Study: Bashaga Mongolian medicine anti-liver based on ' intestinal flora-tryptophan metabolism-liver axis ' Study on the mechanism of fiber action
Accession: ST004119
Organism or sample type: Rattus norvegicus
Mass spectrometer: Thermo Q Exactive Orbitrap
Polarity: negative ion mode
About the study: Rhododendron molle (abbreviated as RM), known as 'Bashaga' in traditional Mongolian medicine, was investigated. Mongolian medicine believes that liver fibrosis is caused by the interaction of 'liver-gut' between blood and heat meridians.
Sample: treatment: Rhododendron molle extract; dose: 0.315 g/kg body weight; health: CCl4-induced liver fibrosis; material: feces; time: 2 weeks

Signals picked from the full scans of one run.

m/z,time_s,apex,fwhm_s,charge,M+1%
279.160,357,1.5e5,13,-,-
603.186,357,1.0e5,8,-,-
161.875,357,8.9e4,58,-,-
589.303,357,8.6e4,8,-,-
525.171,357,8.5e4,8,-,-
543.335,357,8.4e4,8,-,-
525.379,357,6.1e4,23,-,-
311.222,360,5.6e5,15,1,18
213.916,360,2.5e5,17,-,-
102.947,360,2.3e5,9,-,-
507.278,360,2.1e5,15,-,-
188.894,360,1.9e5,13,-,-
505.263,360,1.1e5,17,-,-
349.202,360,1.0e5,17,-,-
481.316,360,9.5e4,32,-,-
386.291,360,8.8e4,13,-,-
193.910,360,7.6e4,17,-,-
533.204,360,6.6e4,9,-,-
401.087,360,5.7e4,17,-,-
362.875,360,5.1e4,13,-,-
637.430,360,4.9e4,19,-,-
395.243,360,4.5e4,24,-,-
665.237,362,3.3e5,11,-,-
443.247,362,2.6e5,9,1,26
103.919,362,2.1e5,26,-,-
550.300,362,7.9e4,26,-,-
279.796,362,5.5e4,21,-,-
570.304,364,6.0e5,11,1,23
465.297,364,4.2e5,9,1,31
638.218,364,3.5e5,11,-,-
215.164,364,2.1e5,9,-,-
531.299,364,2.1e5,11,-,-
643.323,364,2.1e5,9,1,37
455.267,364,2.1e5,9,-,-
646.168,364,1.2e5,9,-,-
443.316,364,1.1e5,13,-,-
158.845,364,1.1e5,28,-,-
325.165,364,9.4e4,13,-,-
281.175,364,6.6e4,19,-,-
553.375,364,6.4e4,24,-,-
213.882,364,6.0e4,17,-,-
476.263,366,5.2e5,11,1,37
761.410,366,4.9e5,9,1,44
521.241,366,2.6e5,15,1,16
554.123,366,2.3e5,17,-,-
449.243,366,2.2e5,15,-,-
893.615,366,1.6e5,6,-,-
361.205,366,1.6e5,17,-,-
139.871,366,1.5e5,71,-,-
401.280,366,1.5e5,9,-,-
545.314,366,1.4e5,24,-,-
136.862,366,1.3e5,15,-,-
383.241,366,1.1e5,17,-,-
464.309,366,1.0e5,11,-,-
208.936,366,8.3e4,71,-,-
207.138,366,7.9e4,15,-,-
653.426,366,7.0e4,19,-,-
510.352,366,4.5e4,28,-,-
164.835,368,4.3e5,45,-,-
537.215,368,4.2e5,13,-,-
191.854,368,3.1e5,92,-,-
500.333,368,3.0e5,11,-,-
508.199,368,2.6e5,15,-,-
277.180,368,2.0e5,9,-,-
883.501,368,2.0e5,13,-,-
544.250,368,2.0e5,15,-,-
539.216,368,2.0e5,19,-,-
549.288,368,1.9e5,17,-,-
841.617,368,1.8e5,15,1,61
185.865,368,1.6e5,73,-,-
481.181,368,1.5e5,13,-,-
475.247,368,1.2e5,15,-,-
517.156,368,1.2e5,15,-,-
554.204,368,1.0e5,15,-,-
539.267,368,9.6e4,22,-,-
253.144,368,8.5e4,58,-,-
519.154,368,8.1e4,13,-,-
357.264,368,8.0e4,13,-,-
356.047,368,7.9e4,32,-,-
622.188,368,7.8e4,11,-,-
190.858,368,7.0e4,13,-,-
425.200,368,6.8e4,22,-,-
659.474,368,6.7e4,13,-,-
637.140,368,6.4e4,13,-,-
119.946,368,4.9e4,26,-,-
461.327,370,5.1e5,39,1,30
372.166,370,2.3e5,9,-,-
162.018,370,1.4e5,28,-,-
137.023,370,1.1e5,80,-,-
401.234,370,1.0e5,22,-,-
977.593,370,4.0e4,13,-,-
626.218,373,5.5e5,9,1,33
837.494,373,5.1e5,9,1,44
863.602,373,4.0e5,13,1,47
653.237,373,3.3e5,9,1,17
571.195,373,3.1e5,13,-,-
599.197,373,3.1e5,9,-,-
544.177,373,3.0e5,13,1,33
573.251,373,2.9e5,9,-,-
551.268,373,2.8e5,13,-,-
598.191,373,2.7e5,11,-,-
601.195,373,2.5e5,6,-,-
351.184,373,2.4e5,11,-,-
153.899,373,2.4e5,9,-,-
843.631,373,2.4e5,13,1,22
552.126,373,2.4e5,17,1,47
955.709,373,2.2e5,9,-,-
391.489,373,2.0e5,13,-,-
532.213,373,1.6e5,15,-,-
233.154,373,1.4e5,80,-,-
514.337,373,1.4e5,9,-,-
319.191,373,5.7e4,13,-,-
187.855,373,5.4e4,17,-,-
391.264,375,6.0e5,15,1,22
417.228,375,4.9e5,13,1,24
483.274,375,3.2e5,39,1,46
287.223,375,2.7e5,11,-,-
527.259,375,2.4e5,17,-,-
559.196,375,2.2e5,15,-,-
499.273,375,2.0e5,9,-,-
403.248,375,1.9e5,11,-,-
879.633,375,1.8e5,9,1,80
391.075,375,1.6e5,15,-,-
563.267,375,1.6e5,15,-,-
667.476,375,1.5e5,6,-,-
653.371,375,1.5e5,13,-,-
636.165,375,1.4e5,11,-,-
900.491,375,1.3e5,11,-,-
708.488,375,1.3e5,13,-,-
573.195,375,1.1e5,11,-,-
621.306,375,1.1e5,9,-,-
126.880,375,5.9e4,21,-,-
403.215,375,4.9e4,17,-,-
519.296,375,4.9e4,39,-,-
512.326,375,4.5e4,15,-,-
638.330,377,6.3e5,17,1,35
567.263,377,2.8e5,13,-,-
480.223,377,2.8e5,11,-,-
464.276,377,2.7e5,9,1,27
516.150,377,2.4e5,15,-,-
391.162,377,2.1e5,11,-,-
518.146,377,1.6e5,6,-,-
555.331,377,1.5e5,13,-,-
451.216,377,1.4e5,11,-,-
188.860,377,7.4e4,79,-,-
142.867,377,7.0e4,41,-,-
655.441,377,6.4e4,35,-,-
455.316,379,6.0e5,9,-,-
431.316,379,5.3e5,6,-,-
471.344,379,4.1e5,13,-,-
491.278,379,2.8e5,22,1,25
337.238,379,1.5e5,19,-,-
431.183,379,1.2e5,9,-,-
295.191,379,8.2e4,11,-,-
543.299,379,8.1e4,15,-,-
537.379,379,7.5e4,43,-,-
301.129,379,7.0e4,39,-,-
443.280,379,4.9e4,15,-,-
512.299,381,4.8e5,9,-,-
427.210,381,2.4e5,9,-,-
538.292,381,1.6e5,26,-,-
433.295,381,1.2e5,9,-,-
211.133,381,9.0e4,32,-,-
404.248,381,8.1e4,11,-,-
351.217,381,4.7e4,26,-,-
407.327,383,4.4e5,9,-,-
507.332,383,4.1e5,36,1,26
212.884,383,3.3e5,50,-,-
551.304,383,3.1e5,13,1,28
188.894,383,2.7e5,45,-,-
387.254,383,2.7e5,19,1,29
102.947,383,2.5e5,50,-,-
437.240,383,2.3e5,9,-,-
145.861,383,2.3e5,51,-,-
643.323,383,1.6e5,11,-,-
120.897,383,1.5e5,48,-,-
159.877,383,1.4e5,49,-,-
543.335,383,1.2e5,13,-,-
457.257,383,1.2e5,11,-,-
242.899,383,1.2e5,20,-,-
166.891,383,1.2e5,50,-,-
333.207,383,1.0e5,26,-,-
235.926,383,8.1e4,37,-,-
144.942,383,7.7e4,17,-,-
626.332,383,7.5e4,13,-,-
509.311,383,6.1e4,15,-,-
188.932,383,6.1e4,9,-,-
480.378,383,5.5e4,13,-,-
441.285,383,4.9e4,22,-,-
306.815,383,4.7e4,20,-,-
538.218,383,4.5e4,9,-,-
525.379,383,4.2e4,17,-,-
495.295,383,3.9e4,17,-,-
653.426,383,3.8e4,11,-,-
762.533,383,3.3e4,17,-,-
242.028,385,1.5e5,9,-,-
389.201,385,1.4e5,11,-,-
191.945,385,1.2e5,50,-,-
265.217,385,1.1e5,20,-,-
343.189,385,1.1e5,9,-,-
